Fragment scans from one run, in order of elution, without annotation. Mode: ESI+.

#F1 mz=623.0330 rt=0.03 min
623.032 (100), 558.016 (32), 541.010 (19), 540.006 (89), 477.986 (29), 476.993 (5), 475.991 (16), 455.989 (29), 415.972 (11), 413.978 (9), 395.962 (6), 393.973 (20), 351.960 (14), 349.963 (5), 331.954 (5), 311.942 (5), 290.008 (5), 289.945 (8), 269.935 (4)

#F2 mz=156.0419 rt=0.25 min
136.037 (6), 116.988 (8), 111.070 (7), 109.048 (9), 93.016 (8), 84.082 (6), 79.020 (100), 72.935 (6), 63.997 (20)

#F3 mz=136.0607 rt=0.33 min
136.058 (55), 119.034 (100), 94.040 (15), 92.022 (12), 83.042 (5)

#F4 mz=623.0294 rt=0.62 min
623.034 (100), 559.027 (6), 558.020 (30), 541.014 (11), 540.007 (88), 478.992 (4), 477.990 (21), 475.996 (16), 457.981 (4), 455.983 (20), 415.966 (18), 413.974 (15), 393.968 (19), 391.975 (6), 373.965 (5), 353.964 (6), 351.955 (5), 333.951 (6), 331.952 (21), 291.941 (5), 290.928 (6), 289.940 (5)

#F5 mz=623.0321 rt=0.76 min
623.031 (100), 558.015 (29), 541.007 (8), 540.005 (99), 478.991 (5), 477.987 (37), 476.990 (5), 475.990 (15), 457.987 (6), 455.986 (18), 415.971 (13), 413.976 (14), 395.962 (7), 393.970 (18), 353.963 (7), 351.957 (6), 333.946 (8), 331.953 (8), 311.948 (4), 309.168 (5), 290.926 (4), 269.940 (8)

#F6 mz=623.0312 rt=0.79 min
623.034 (100), 602.025 (4), 559.025 (4), 558.017 (26), 541.006 (18), 540.005 (97), 477.991 (36), 475.993 (20), 457.987 (5), 455.989 (22), 415.973 (9), 413.979 (7), 411.982 (4), 393.967 (10), 351.961 (5), 331.954 (5), 311.944 (5), 290.930 (8), 289.943 (6), 269.937 (4), 268.987 (4), 204.974 (5)

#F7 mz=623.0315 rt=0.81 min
623.033 (100), 559.015 (4), 558.016 (21), 541.011 (8), 540.005 (83), 478.988 (7), 477.992 (38), 475.995 (21), 457.992 (5), 455.990 (13), 415.974 (12), 413.978 (11), 393.971 (21), 373.965 (4), 353.957 (4), 351.954 (5), 333.947 (5), 331.956 (8), 309.947 (6), 289.940 (5), 269.936 (6), 247.929 (5)

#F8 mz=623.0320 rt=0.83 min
623.032 (100), 559.024 (9), 558.013 (28), 541.010 (18), 540.003 (99), 477.988 (39), 475.989 (16), 457.972 (4), 455.987 (15), 415.977 (13), 414.971 (4), 413.973 (13), 411.989 (5), 393.968 (19), 391.978 (6), 373.964 (5), 353.956 (9), 351.957 (7), 331.952 (11), 289.943 (6), 248.977 (4), 167.999 (6)

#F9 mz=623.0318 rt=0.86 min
623.031 (100), 558.020 (22), 541.012 (5), 540.007 (82), 495.997 (5), 494.006 (6), 477.991 (30), 475.991 (16), 455.987 (18), 415.981 (10), 413.973 (13), 393.969 (16), 371.974 (5), 353.952 (8), 351.960 (6), 333.949 (5), 331.953 (11), 292.924 (4), 289.942 (4), 287.944 (6), 269.933 (4), 254.925 (5)

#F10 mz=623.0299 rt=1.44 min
623.033 (100), 558.020 (28), 541.006 (8), 540.006 (95), 478.985 (5), 477.990 (50), 476.993 (6), 475.992 (21), 457.980 (6), 455.992 (13), 415.970 (16), 413.976 (14), 395.963 (6), 393.972 (19), 353.958 (6), 352.941 (5), 333.952 (5), 331.953 (6), 291.932 (6), 289.942 (6), 287.947 (5), 245.939 (6)

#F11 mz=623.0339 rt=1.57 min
623.032 (100), 559.027 (9), 558.019 (33), 541.005 (11), 540.004 (76), 477.988 (39), 475.997 (20), 457.987 (9), 456.987 (5), 455.987 (17), 415.972 (18), 413.976 (19), 393.970 (15), 391.974 (9), 354.940 (4), 353.949 (5), 351.968 (4), 329.952 (6), 289.943 (5), 274.933 (5), 247.937 (4), 245.938 (6)

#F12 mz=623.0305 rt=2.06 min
623.032 (100), 558.017 (38), 541.008 (11), 540.008 (79), 495.997 (4), 477.989 (30), 475.994 (17), 457.982 (7), 455.986 (20), 415.970 (11), 413.977 (10), 395.967 (5), 393.970 (16), 391.979 (7), 371.970 (5), 353.958 (6), 351.964 (9), 333.948 (5), 331.956 (8), 289.947 (10), 288.929 (4), 274.930 (5)

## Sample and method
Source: Aspergillus terreus
Acquired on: impact HD
Study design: Diverse fungal isolates were grown on a Cheerios-based medium and their extracts profiled by LC-MS/MS for GNPS molecular networking. Runs include fungal samples, medium controls, blanks and pooled QC.
Preparation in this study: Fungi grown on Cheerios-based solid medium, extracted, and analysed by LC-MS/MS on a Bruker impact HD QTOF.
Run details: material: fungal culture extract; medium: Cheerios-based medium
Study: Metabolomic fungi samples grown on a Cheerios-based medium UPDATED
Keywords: Metabolomic, fungi, Microbes, Cheerios
